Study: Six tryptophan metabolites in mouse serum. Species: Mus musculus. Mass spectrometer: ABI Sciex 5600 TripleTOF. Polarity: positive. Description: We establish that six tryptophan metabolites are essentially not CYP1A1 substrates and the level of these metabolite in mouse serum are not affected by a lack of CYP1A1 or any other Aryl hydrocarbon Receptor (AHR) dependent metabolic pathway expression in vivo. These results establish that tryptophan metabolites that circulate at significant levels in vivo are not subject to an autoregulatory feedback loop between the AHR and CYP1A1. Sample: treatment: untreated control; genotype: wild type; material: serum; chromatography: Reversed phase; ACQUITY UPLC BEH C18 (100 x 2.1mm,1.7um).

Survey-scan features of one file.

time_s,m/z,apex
651,55.0082,2.6e2
653,313.1627,1.4e3
653,992.0219,4.3e2
653,990.1323,2.8e2
653,89.9392,2.1e2
656,984.3621,2.2e3
656,988.0200,1.6e3
656,213.1490,1.5e3
656,988.1362,1.4e3
656,253.1422,1.3e3
656,884.0317,1.2e3
656,986.9178,1.2e3
656,988.3602,1.2e3
656,986.4783,1.1e3
656,988.4708,1.0e3
656,884.1320,9.5e2
656,884.2312,9.5e2
656,986.6921,9.2e2
656,883.8329,8.7e2
656,986.2460,8.5e2
656,983.9227,6.1e2
656,441.2081,5.8e2
656,983.8070,4.8e2
656,980.1411,4.6e2
656,983.6993,4.0e2
656,985.6979,4.0e2
656,999.4650,3.4e2
658,472.3483,1.8e3
658,277.1410,8.9e2
658,329.1933,6.7e2
658,455.3200,6.3e2
658,249.1487,4.5e2
658,255.1582,4.4e2
658,409.2777,4.2e2
658,741.4606,3.7e2
658,533.3313,3.1e2
658,235.1316,2.6e2
658,569.3891,2.5e2
658,125.9859,2.3e2
658,295.1897,2.3e2
658,368.2682,2.2e2
658,116.0710,2.1e2
658,97.9997,2.1e2
658,159.9632,2.0e2
658,313.9057,1.7e2
661,516.3754,1.2e3
661,301.1989,1.9e2
663,391.2840,1.8e3
663,521.3302,1.3e3
663,61.0394,2.0e2
663,69.0110,8.5e1
665,275.1257,2.6e2
665,97.9679,2.5e2
665,142.9649,1.4e2
668,251.1273,2.2e3
668,209.1169,7.8e2
668,345.2256,6.9e2
668,351.2362,4.3e2
668,499.3477,4.0e2
668,149.0226,2.9e2
668,255.1207,2.7e2
668,395.2625,2.2e2
668,267.1583,1.8e2
668,56.0117,1.6e2
668,371.1016,1.4e2
668,184.0582,1.3e2
668,114.9704,1.1e2
670,447.2937,1.7e3
670,565.3548,1.3e3
670,560.3999,9.4e2
670,442.3368,9.3e2
670,425.3112,8.9e2
670,122.9635,7.2e2
670,487.3003,5.1e2
670,186.9562,4.7e2
670,117.9343,4.6e2
670,357.1886,3.8e2
670,340.2682,3.1e2
670,211.0937,2.8e2
670,185.0786,2.8e2
670,393.2968,2.7e2
670,970.5983,2.7e2
670,415.2331,2.7e2
670,392.2287,2.6e2
670,426.2518,2.6e2
670,337.2219,2.5e2
670,374.2224,2.4e2
670,227.0894,2.4e2
670,423.7751,2.3e2
670,409.2836,2.3e2
670,299.1812,2.1e2
670,511.3483,2.0e2
670,335.2204,1.9e2
672,375.2016,1.2e3
672,491.3196,4.0e2
672,425.1695,2.8e2
677,223.1324,5.0e2
680,158.9610,2.2e3
680,673.2289,1.1e3
680,609.3834,6.0e2
